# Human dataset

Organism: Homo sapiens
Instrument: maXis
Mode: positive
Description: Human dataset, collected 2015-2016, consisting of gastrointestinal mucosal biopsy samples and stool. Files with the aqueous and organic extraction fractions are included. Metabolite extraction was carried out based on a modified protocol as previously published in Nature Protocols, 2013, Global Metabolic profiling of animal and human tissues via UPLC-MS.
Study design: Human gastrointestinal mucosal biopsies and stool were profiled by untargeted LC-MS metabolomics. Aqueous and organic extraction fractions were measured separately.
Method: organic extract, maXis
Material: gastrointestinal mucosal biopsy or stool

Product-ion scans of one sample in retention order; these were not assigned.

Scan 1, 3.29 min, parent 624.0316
strong (>30%): 622.0286
medium (5-30%): 477.9862 540.0042
weak (<5%): 393.9692 475.9918 558.0132

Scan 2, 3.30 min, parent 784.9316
strong (>30%): 184.0714 199.1783 227.1745 263.1339 425.3070
medium (5-30%): 136.0746 171.1476 200.1829 201.1330 212.0991 213.1600 228.1790 277.1536 312.2304 326.2418 327.2410 411.1967 452.2956 491.2574 589.3781 603.5328 698.3577

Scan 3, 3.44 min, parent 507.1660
strong (>30%): 133.0636 189.0211 207.0314 225.0420 243.0524 375.1077
medium (5-30%): 105.0672 134.0667 140.0676 190.0244 226.0450 244.0565 282.0698 300.0751 328.0767 339.0895 354.0502 357.1009 372.0643 376.1098 377.1097 379.0747

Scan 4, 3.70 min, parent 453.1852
strong (>30%): 453.1845
medium (5-30%): 89.0612 127.0424 136.0561 153.0701 160.9729 193.0234 201.1293 225.0413 231.1228 242.1979 248.1143 251.1520 261.1017 267.0548 277.1370 283.0552 331.2150 340.1616 412.2414 429.0699 451.2712

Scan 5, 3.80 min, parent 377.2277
strong (>30%): 377.2277
medium (5-30%): 107.0855 129.0744 130.0719 131.0849 133.1022 137.0270 137.0991 156.9829 160.0034 175.1452 176.0909 202.8979 239.1051 246.1707 263.1130 265.1515 276.1187 295.1907 318.0703 359.2218 375.2152

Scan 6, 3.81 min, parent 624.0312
strong (>30%): 622.0281
medium (5-30%): 540.0038
weak (<5%): 477.9870 558.0148

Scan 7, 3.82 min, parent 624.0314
strong (>30%): 622.0280
medium (5-30%): 477.9865 540.0039
weak (<5%): 393.9690 558.0135

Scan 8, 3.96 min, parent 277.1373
strong (>30%): 277.1367
medium (5-30%): 105.0641 107.0847 110.0713 114.0311 114.0885 121.0318 133.0632 135.1153 149.0231 152.1579 157.0165 160.9712 163.1097 169.0169 175.0254 185.0529 201.0404 204.0248 210.0538 222.1115 256.0144

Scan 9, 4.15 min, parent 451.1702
strong (>30%): 451.1690
medium (5-30%): 105.0731 124.0827 133.0644 133.0999 134.0665 135.0692 150.0626 153.9790 175.1426 206.7984 209.1376 216.9769 218.1130 226.0261 239.1205 261.0889 308.8955 324.1470 371.0837 395.2317 449.2552

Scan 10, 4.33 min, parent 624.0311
strong (>30%): 622.0284
medium (5-30%): 540.0053
weak (<5%): 393.9689 477.9877 558.0138

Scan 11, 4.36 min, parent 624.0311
strong (>30%): 622.0285
medium (5-30%): 477.9865 540.0047
weak (<5%): 393.9696 455.9859 558.0143

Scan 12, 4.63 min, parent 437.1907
strong (>30%): 437.1916
weak (<5%): 119.0855 120.0901 123.0814 136.9348 141.1010 145.0660 171.1357 175.0690 193.9470 195.0837 201.0449 201.1577 207.1446 229.0396 270.9510 280.0835 287.0760 303.1136 303.1782 333.1886 435.2708

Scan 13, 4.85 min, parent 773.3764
strong (>30%): 331.1292 387.1916
medium (5-30%): 175.0139 231.0765 275.0660 332.1316 388.1939
weak (<5%): 389.1956

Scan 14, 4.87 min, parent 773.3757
strong (>30%): 331.1287 387.1912
medium (5-30%): 175.0154 231.0740 275.0663 332.1307 357.2000 388.1952 437.1930
weak (<5%): 184.0723 330.8085 333.1334 389.1953 409.1720 428.6835 438.1957

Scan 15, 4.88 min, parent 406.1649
strong (>30%): 175.0140 331.1288
medium (5-30%): 102.0612 147.1148 158.9969 160.9529 161.0891 177.0314 184.0699 231.0777 232.0798 254.1532 255.1302 273.0000 275.0630 283.2730 291.1590 332.1311 334.1380 343.0942 352.9392 387.1868

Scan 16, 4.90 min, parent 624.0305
strong (>30%): 622.0281
medium (5-30%): 540.0035
weak (<5%): 477.9867 558.0146

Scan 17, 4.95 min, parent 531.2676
strong (>30%): 119.0842
medium (5-30%): 120.0872 133.0629 135.0779 263.1235

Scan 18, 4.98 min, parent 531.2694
strong (>30%): 119.0841
medium (5-30%): 107.0838 118.0851 120.0872 133.0633 135.0791 263.1239
weak (<5%): 103.0532 111.0410 134.0689 171.1126

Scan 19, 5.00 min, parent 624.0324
strong (>30%): 622.0283
medium (5-30%): 540.0046
weak (<5%): 477.9871 558.0148

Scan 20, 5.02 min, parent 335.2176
strong (>30%): 199.1077 294.2371 335.2158
medium (5-30%): 107.0856 117.0662 128.8326 143.0820 149.0935 156.0753 158.1058 165.0871 173.1229 182.1081 202.1286 209.1290 220.8769 232.1364 233.1552 237.0594 256.2361 259.2582 333.1994

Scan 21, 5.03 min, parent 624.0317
strong (>30%): 622.0282
medium (5-30%): 540.0040
weak (<5%): 477.9870 558.0140 624.0294

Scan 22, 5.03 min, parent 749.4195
strong (>30%): 437.1906
medium (5-30%): 335.2181 438.1952 439.1990
weak (<5%): 184.0731

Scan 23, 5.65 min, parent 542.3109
strong (>30%): 104.1050 483.2379
medium (5-30%): 146.9785 184.0690 337.2656 484.2410 542.3098
weak (<5%): 338.2717 439.2137 473.1863 485.2424 502.3162

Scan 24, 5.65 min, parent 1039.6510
strong (>30%): 520.3301
medium (5-30%): 104.1048 184.0694 521.3323 1039.6503
weak (<5%): 502.3187 522.3340

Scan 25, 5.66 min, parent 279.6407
strong (>30%): 104.1048 112.9883 124.9962 136.9270 162.9418 180.9533 184.0687 198.9618
medium (5-30%): 118.9180 130.9967 135.9196 139.0253 154.9376 163.0116 166.0566 172.9472 185.0704 192.9509 199.9698 210.9621 216.9710 240.0236

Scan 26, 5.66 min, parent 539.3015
strong (>30%): 104.1046 483.2384
medium (5-30%): 146.9783 184.0689 337.2662 473.1873 484.2411 502.3194
weak (<5%): 240.0957 319.1863 337.1974 439.2105

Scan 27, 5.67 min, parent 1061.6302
strong (>30%): 104.1049 483.2389 542.3105 543.3126
medium (5-30%): 184.0690 484.2420 520.3279 544.3190 1061.6323
weak (<5%): 485.2415 521.3333 534.3439

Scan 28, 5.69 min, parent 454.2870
strong (>30%): 313.2694
medium (5-30%): 257.2435 282.2744 311.2520 314.2726
weak (<5%): 239.2321 312.2574 315.2745

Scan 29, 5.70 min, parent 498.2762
strong (>30%): 184.0704 313.2690
medium (5-30%): 98.9826 155.0078 173.0180 185.0719 239.2330 314.2727 326.2639
weak (<5%): 327.2659

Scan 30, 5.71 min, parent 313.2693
strong (>30%): 293.2062 294.2098
medium (5-30%): 105.0671 107.0492 121.0623 133.0964 159.1141 177.1240 211.1315
weak (<5%): 93.0702 95.0470 107.0837 135.0782 151.1081 165.1212 179.0931 189.1118 227.9496 235.0263 276.1951 293.2518 296.0538

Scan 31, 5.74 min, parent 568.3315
strong (>30%): 184.0705
medium (5-30%): 104.1053 124.9976 185.0733 550.3215 568.3312
weak (<5%): 258.1049 507.2412

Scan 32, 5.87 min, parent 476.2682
strong (>30%): 313.2685 433.2259
medium (5-30%): 120.9623 136.9289 194.9989 210.9636 308.9398 314.2715 353.2628 364.9635 415.2140 431.1770 434.2291 449.1943 467.2002 476.2665
weak (<5%): 145.9957 154.9385 176.9865 252.9159 354.2612 450.1931

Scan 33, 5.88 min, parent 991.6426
strong (>30%): 184.0679 496.3271 497.3283
medium (5-30%): 104.1039 478.3138 498.3302 991.6436

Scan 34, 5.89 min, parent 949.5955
strong (>30%): 496.3247
medium (5-30%): 104.1035 184.0674 478.3140 497.3275
weak (<5%): 498.3286

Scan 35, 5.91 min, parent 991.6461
strong (>30%): 104.1043 184.0682 478.3138 496.3280 497.3290 991.6415
medium (5-30%): 185.0701 479.3166 497.0596 498.3295 510.3386 599.4188
weak (<5%): 258.1015

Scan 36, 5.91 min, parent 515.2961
strong (>30%): 104.1034 459.2329
medium (5-30%): 146.9765 313.2626 460.2350 478.3125
weak (<5%): 184.0668 314.2672 479.3171 485.7578 515.2948

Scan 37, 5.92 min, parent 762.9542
strong (>30%): 104.1033 184.0670 515.2963
medium (5-30%): 105.1064 313.2625 459.2323 478.3138 479.3123 485.7600 496.3222 497.3290 510.3359 515.7975 516.2977 518.3033 519.3071 762.9551
weak (<5%): 185.0696 476.7503 478.2446 486.2621 534.2716

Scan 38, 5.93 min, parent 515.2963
strong (>30%): 104.1038 459.2340
medium (5-30%): 146.9768 313.2629 460.2373 478.3130
weak (<5%): 162.9411 184.0663 240.0911 485.7593

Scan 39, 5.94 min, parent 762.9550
strong (>30%): 104.1037 184.0667 459.2323 515.2974 518.3040
medium (5-30%): 105.1074 185.0691 313.2639 478.3129 479.3172 485.7585 496.3222 497.3257 510.3363 515.7982 516.3005 762.9511
weak (<5%): 478.2415 486.2644 519.3091 534.2660 760.5588

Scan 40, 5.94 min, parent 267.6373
strong (>30%): 104.1043 135.9197 136.9256 162.9394 184.0662 192.9492
medium (5-30%): 112.9868 118.9174 124.9946 130.9961 154.9386 163.0069 163.9530 166.0565 180.9494 181.9555 185.0673 198.9650 210.9610 226.0069 226.1243 258.0271

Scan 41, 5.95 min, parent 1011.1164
strong (>30%): 104.1036 459.2330 518.3044
medium (5-30%): 460.2364 496.3228 519.3087
weak (<5%): 184.0665 497.3271 515.2989 520.3137

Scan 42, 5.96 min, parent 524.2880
strong (>30%): 339.2822
medium (5-30%): 98.9815 109.0991 135.1139 155.0069 173.0177 184.0695 265.2476 340.2841 352.2767
weak (<5%): 247.2363 266.2512 341.2897 353.2787

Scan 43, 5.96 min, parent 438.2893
strong (>30%): 266.2783
medium (5-30%): 267.2825 284.2879 285.2909 438.2885
weak (<5%): 364.2523 420.2776

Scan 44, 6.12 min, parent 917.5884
strong (>30%): 339.2852 438.2922 480.3029
medium (5-30%): 155.0078 216.0591 266.2806 284.2905 308.2909 340.2883 419.2507 420.2808 439.2948 462.2926 463.2951 481.3061 482.3071
weak (<5%): 198.0507 341.2902 482.3532

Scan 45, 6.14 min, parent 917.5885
strong (>30%): 339.2851 438.2920 480.3027
medium (5-30%): 155.0076 216.0591 266.2803 284.2903 308.2903 340.2878 419.2507 420.2810 439.2948 462.2917 463.2939 481.3065
weak (<5%): 341.2919

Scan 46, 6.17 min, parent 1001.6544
strong (>30%): 522.3544
medium (5-30%): 104.1064 184.0725 480.3432 481.3468 504.3421 523.3577 524.3587

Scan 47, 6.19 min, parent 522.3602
strong (>30%): 104.1078 184.0757 522.3569
medium (5-30%): 125.0000 166.0620 185.0759 258.1089 339.2884 504.3442
weak (<5%): 105.1098 505.3467

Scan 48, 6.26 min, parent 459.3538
strong (>30%): 459.3542
medium (5-30%): 140.0652
weak (<5%): 112.0731 137.0389 137.1273 151.0409 157.1103 159.1174 166.0595 171.0034 184.0692 196.0040 219.1023 235.0655 238.9611 275.1490 308.2919 314.0424 321.1413 343.0797 343.2196 427.1624

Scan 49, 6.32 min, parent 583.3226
strong (>30%): 155.0101 184.0724 341.3022
medium (5-30%): 98.9855 156.0129 185.0773 267.2652 317.0594 342.3055 421.2712 429.3237 558.0153
weak (<5%): 104.1056 109.0301 109.1027 111.1149 422.2669 477.2187 495.2314 522.3519 580.3590 581.3539

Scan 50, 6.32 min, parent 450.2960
strong (>30%): 112.9990 169.0246 337.2715
medium (5-30%): 95.0868 109.0989 119.0855 121.0986 163.1453 184.0752 187.0328 193.1563 245.2208 263.2343 280.2971 450.2896
weak (<5%): 127.0386 167.0854 199.0883 225.0383 255.9406 273.2136 338.2811

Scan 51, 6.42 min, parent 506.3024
strong (>30%): 104.1022 184.0649 365.2890
medium (5-30%): 98.9786 105.1100 124.9938 155.0047 166.0541 181.0163 185.0675 240.0900 334.2940 339.2743 347.2815 366.2930 367.2959
weak (<5%): 107.0786 121.0965 198.0442 216.0538 335.2985 459.2011

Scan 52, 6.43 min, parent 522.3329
strong (>30%): 184.0647
medium (5-30%): 104.1021 124.9950 185.0680 339.2729 341.2896 522.3328
weak (<5%): 217.0893 258.1000 285.2668 354.2856 504.3245

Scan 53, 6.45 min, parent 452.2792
strong (>30%): 280.2781
medium (5-30%): 154.9981 281.2807 298.2864 299.2906 378.2472 434.2695 452.2787
weak (<5%): 142.0133 313.2458

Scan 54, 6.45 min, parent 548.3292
strong (>30%): 184.0592
medium (5-30%): 104.0989 124.9900 185.0616 530.3183 548.3291
weak (<5%): 258.0901

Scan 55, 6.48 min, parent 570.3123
strong (>30%): 104.0994 511.2424 512.2471
medium (5-30%): 146.9707 184.0596 227.1817 317.1870 318.1825 365.2751 387.2566 467.2167 513.2515 530.3239 570.3102
weak (<5%): 109.0965 235.1590 361.7714 366.2855 403.6588 415.1327 510.3517 511.3107

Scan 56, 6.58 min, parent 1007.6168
strong (>30%): 341.2999
medium (5-30%): 342.3028 482.3168
weak (<5%): 339.2853 343.3068 483.3206

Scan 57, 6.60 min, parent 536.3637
strong (>30%): 184.0703
medium (5-30%): 104.1049 124.9981 185.0732 536.3610
weak (<5%): 353.2994 518.3507

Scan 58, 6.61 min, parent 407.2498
strong (>30%): 112.9977 169.0234
medium (5-30%): 95.0823 131.0816 163.0106 169.0990 169.9194 170.0256 171.0380 184.0677 195.0680 252.1456 333.2327 341.1741
weak (<5%): 109.0954 121.0974 159.0480 164.0376 210.9853 304.0489 347.2458 349.0294

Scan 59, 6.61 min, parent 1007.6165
strong (>30%): 341.2993
medium (5-30%): 184.0683 339.2835 342.3026 343.3084 480.2989 482.3130 483.3177 524.3609
weak (<5%): 185.0761 267.2670 285.2777 340.2876 464.3044 482.3490

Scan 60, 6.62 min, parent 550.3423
strong (>30%): 184.0695 341.2986 461.2589
medium (5-30%): 104.1055 105.1077 120.9655 185.0716 195.0019 207.9939 285.9544 319.1924 342.3024 367.3145 368.3159 443.2458 462.2578 530.3506 548.2863 548.3615
weak (<5%): 124.9973 461.3388 477.2255
